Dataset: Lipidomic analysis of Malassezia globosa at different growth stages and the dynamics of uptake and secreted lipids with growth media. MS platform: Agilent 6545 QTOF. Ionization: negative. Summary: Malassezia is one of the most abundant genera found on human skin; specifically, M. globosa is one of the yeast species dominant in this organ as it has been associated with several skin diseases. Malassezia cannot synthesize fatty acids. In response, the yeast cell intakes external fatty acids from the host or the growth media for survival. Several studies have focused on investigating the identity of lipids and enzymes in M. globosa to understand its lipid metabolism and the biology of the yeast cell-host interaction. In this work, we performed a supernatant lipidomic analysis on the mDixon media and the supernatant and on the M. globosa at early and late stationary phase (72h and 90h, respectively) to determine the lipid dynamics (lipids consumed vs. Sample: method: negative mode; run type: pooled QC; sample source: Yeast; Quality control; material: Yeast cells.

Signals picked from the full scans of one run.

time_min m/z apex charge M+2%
5.94 109.041 1.6e3 - -
5.94 503.125 1.0e3 - -
5.94 401.292 1.9e3 1 -
5.94 408.275 1.3e3 - -
5.96 176.020 1.1e3 - -
5.97 249.021 1.8e3 - -
5.97 106.041 1.1e3 - -
5.98 174.024 1.7e3 - -
5.98 293.180 1.0e3 - -
6.01 293.177 1.0e3 - -
6.07 231.013 1.1e3 - -
6.08 753.503 1.6e3 - -
6.08 709.479 1.2e3 - -
6.10 709.475 1.8e3 1 14
6.10 165.979 2.4e3 - -
6.11 621.424 2.8e3 1 -
6.11 665.451 2.6e3 1 23
6.11 577.398 3.0e3 1 -
6.12 201.023 2.0e3 - -
6.15 155.874 1.3e3 - -
6.16 132.013 1.8e3 - -
6.17 187.003 1.3e3 - -
6.18 246.026 1.3e3 - -
6.18 255.234 1.1e3 - -
6.21 303.234 1.2e3 - -
6.22 129.021 1.5e3 - -
6.22 191.016 1.3e3 - -
6.22 119.025 1.2e3 - -
6.23 116.026 1.3e3 - -
6.25 233.009 1.6e3 - -
6.25 414.273 1.5e3 - -
6.26 413.272 2.5e3 - -
6.26 219.029 1.4e3 - -
6.26 325.256 1.1e3 - -
6.26 385.260 1.0e3 1 -
6.27 371.263 1.6e3 - -
6.27 115.921 1.4e3 - -
6.27 159.021 1.0e3 - -
6.27 412.275 2.4e3 - -
6.27 415.269 2.1e3 - -
6.28 175.021 1.4e3 - -
6.29 174.007 1.7e3 - -
6.30 247.026 1.5e3 - -
6.32 190.019 1.5e3 - -
6.33 175.004 2.4e3 - -
6.33 231.013 1.1e3 - -
6.35 822.591 1.2e3 1 -
6.35 380.319 1.1e3 - -
6.36 248.025 1.7e3 - -
6.36 245.030 1.1e3 - -
6.36 104.021 1.1e3 - -
6.37 103.002 1.1e3 - -
6.38 173.010 1.2e3 - -
6.38 220.028 1.1e3 - -
6.38 129.021 2.0e3 - -
6.41 429.269 2.8e3 1 -
6.41 428.318 1.4e3 1 -
6.42 239.060 1.6e3 - -
6.42 223.029 1.4e3 - -
6.42 489.280 1.2e3 - -
6.43 253.219 1.6e3 - -
6.43 423.296 1.3e3 - -
6.43 428.274 1.2e3 - -
6.43 395.265 1.4e3 - -
6.43 265.149 1.1e3 - -
6.44 104.997 1.4e3 - -
6.44 115.921 1.4e3 - -
6.44 313.218 1.0e3 - -
6.45 293.179 2.1e3 1 -
6.45 409.280 2.0e3 1 -
6.45 421.228 1.6e3 - -
6.45 309.175 1.2e3 - -
6.45 417.324 1.2e3 - -
6.46 337.207 1.1e3 - -
6.46 139.007 1.1e3 - -
6.49 177.002 1.1e3 - -
6.50 246.026 1.4e3 - -
6.51 175.004 3.1e3 - -
6.53 354.303 1.8e3 - -
6.53 146.012 1.3e3 - -
6.53 232.013 2.1e3 - -
6.53 284.269 1.4e3 - -
6.53 486.314 1.0e3 - -
6.54 187.003 1.6e3 - -
6.54 982.990 2.1e3 - -
6.54 201.022 1.8e3 - -
6.54 174.024 1.1e3 - -
6.54 702.534 1.0e3 1 -
6.56 186.007 1.4e3 - -
6.57 174.007 2.0e3 - -
6.57 233.009 1.8e3 - -
6.57 249.021 1.7e3 - -
6.57 247.024 1.1e3 - -
6.59 159.028 1.4e3 - -
6.60 371.263 3.0e3 - -
6.60 489.282 1.8e3 1 -
6.61 255.234 2.3e3 - -
6.61 139.007 2.0e3 - -
6.61 531.293 1.2e3 1 -
6.61 115.921 1.2e3 - -
6.61 459.278 1.2e3 - -
6.61 458.280 1.0e3 - -
6.61 293.179 2.9e3 - -
6.61 783.546 2.7e3 1 -
6.61 475.273 2.4e3 1 -
6.61 449.285 2.0e3 - -
6.61 810.545 1.8e3 - -
6.61 421.228 1.7e3 - -
6.61 738.541 1.7e3 - -
6.61 484.333 1.6e3 - -
6.61 543.281 1.5e3 - -
6.61 827.535 1.5e3 - -
6.61 809.544 1.4e3 - -
6.61 337.206 1.4e3 - -
6.61 395.265 1.4e3 - -
6.61 265.149 1.3e3 - -
6.61 781.559 1.2e3 - -
6.61 531.299 1.2e3 - -
6.62 514.273 2.9e3 - -
6.62 500.274 2.7e3 - -
6.62 414.273 2.4e3 - -
6.62 375.277 2.2e3 - -
6.62 427.290 2.1e3 - -
6.62 755.550 2.0e3 1 -
6.62 489.278 2.0e3 1 -
6.62 782.549 1.8e3 - -
6.62 811.540 1.7e3 1 -
6.62 542.284 1.5e3 - -
6.62 499.274 1.5e3 - -
6.62 488.290 1.5e3 - -
6.62 502.283 1.4e3 - -
6.62 503.285 1.4e3 - -
6.62 754.551 1.4e3 - -
6.62 313.218 1.3e3 - -
6.62 370.265 1.2e3 - -
6.62 486.276 1.2e3 - -
6.62 437.312 1.0e3 - -
6.62 423.296 2.4e3 1 -
6.62 409.279 1.9e3 - -
6.62 485.330 1.9e3 - -
6.62 530.298 1.6e3 - -
6.62 441.289 1.3e3 - -
6.62 486.291 1.2e3 - -
6.62 441.271 1.2e3 - -
6.62 402.272 1.2e3 - -
6.64 663.505 1.5e3 - -
6.64 417.323 1.3e3 - -
6.64 132.923 1.2e3 - -
6.65 239.060 1.5e3 - -
6.65 109.041 1.4e3 - -
6.66 165.041 1.0e3 - -
6.66 439.251 2.2e3 1 43
6.66 438.254 2.0e3 - -
6.66 483.259 1.2e3 - -
6.67 104.021 1.1e3 - -
6.67 482.262 1.6e3 - -
6.69 241.218 1.2e3 - -
6.69 161.004 1.1e3 - -
6.73 649.130 2.1e3 - -
6.73 650.132 1.7e3 1 29
6.73 676.145 1.2e3 - -
6.73 313.080 1.1e3 - -
6.73 177.016 1.1e3 - -
6.74 677.143 1.8e3 1 36
6.74 223.028 1.6e3 - -
6.74 561.133 1.3e3 1 28
6.74 648.135 1.0e3 - -
6.74 239.060 2.1e3 - -
6.76 175.021 1.8e3 - -
6.77 104.997 1.2e3 - -
6.77 148.008 1.3e3 - -
6.77 729.548 1.1e3 - -
6.80 168.836 1.8e3 - -
6.81 182.988 2.1e3 - -
6.82 174.007 2.4e3 - -
6.82 112.007 1.4e3 - -
6.84 279.234 2.5e3 - -
6.84 171.831 1.0e3 - -
6.86 248.024 2.5e3 - -
6.86 394.335 2.0e3 - -
6.86 103.002 1.2e3 - -
6.87 130.000 2.8e3 - -
6.88 176.020 1.2e3 - -
6.89 116.025 1.3e3 - -
6.89 107.026 1.4e3 - -
6.92 233.009 2.3e3 - -
6.94 249.021 2.0e3 - -
6.94 149.004 1.2e3 - -
6.96 267.234 1.7e3 - -
6.96 156.014 1.1e3 - -
6.97 201.023 2.0e3 - -
6.97 515.323 1.9e3 - -
6.97 220.028 1.2e3 - -
6.99 186.007 1.6e3 - -
7.00 279.234 1.4e3 - -
7.00 221.025 1.2e3 - -
7.02 132.013 1.7e3 - -
7.04 305.249 2.9e3 1 -
7.04 218.031 1.4e3 - -
7.04 115.920 1.3e3 - -
